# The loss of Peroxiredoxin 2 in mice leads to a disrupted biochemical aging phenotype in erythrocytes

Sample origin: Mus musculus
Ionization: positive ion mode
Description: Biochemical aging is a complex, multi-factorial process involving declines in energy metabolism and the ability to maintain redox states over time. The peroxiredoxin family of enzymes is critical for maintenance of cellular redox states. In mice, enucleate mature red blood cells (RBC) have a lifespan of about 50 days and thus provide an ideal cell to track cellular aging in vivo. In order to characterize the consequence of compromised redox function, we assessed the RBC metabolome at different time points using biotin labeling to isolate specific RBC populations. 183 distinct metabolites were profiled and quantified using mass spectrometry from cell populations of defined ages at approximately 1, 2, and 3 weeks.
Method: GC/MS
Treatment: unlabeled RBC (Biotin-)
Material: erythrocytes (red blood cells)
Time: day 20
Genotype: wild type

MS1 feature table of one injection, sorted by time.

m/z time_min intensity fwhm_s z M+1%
278.9 15.05 8.7e4 2 - -
415.2 15.05 8.0e4 2 - -
204.8 15.05 1.1e5 2 - -
115.0 15.05 6.7e4 1 - -
129.2 15.05 6.6e4 2 - -
280.2 15.06 1.4e5 2 - -
268.1 15.06 7.8e4 4 - -
475.2 15.06 7.9e4 1 - -
210.1 15.07 8.8e4 1 - -
280.6 15.08 1.8e5 1 - -
356.1 15.08 1.0e5 2 - -
328.1 15.08 6.5e4 3 - -
177.1 15.08 1.7e5 7 - -
428.5 15.08 8.9e4 2 - -
132.2 15.08 6.8e4 2 - -
194.1 15.08 8.6e4 6 - -
71.7 15.08 8.5e4 3 - -
149.1 15.09 1.2e5 3 - -
223.2 15.09 7.7e4 1 - -
415.1 15.09 8.7e4 6 - -
203.2 15.09 6.5e4 2 - -
205.3 15.10 1.6e5 6 - -
97.1 15.10 8.0e4 1 - -
279.1 15.10 6.6e4 1 - -
340.5 15.10 1.7e5 2 - -
204.3 15.10 1.0e5 4 - -
197.2 15.10 8.4e4 1 - -
252.6 15.10 7.4e4 2 - -
357.3 15.11 7.6e4 1 - -
279.9 15.11 1.3e5 2 - -
266.3 15.11 9.1e4 2 - -
339.9 15.12 8.6e4 1 - -
95.9 15.13 2.2e5 3 - -
239.0 15.13 6.8e4 1 - -
264.6 15.14 9.8e4 1 - -
195.1 15.14 9.7e4 2 - -
354.8 15.15 1.2e5 3 - -
329.0 15.15 8.0e4 1 - -
77.1 15.15 7.1e4 5 - -
104.0 15.15 6.4e4 2 - -
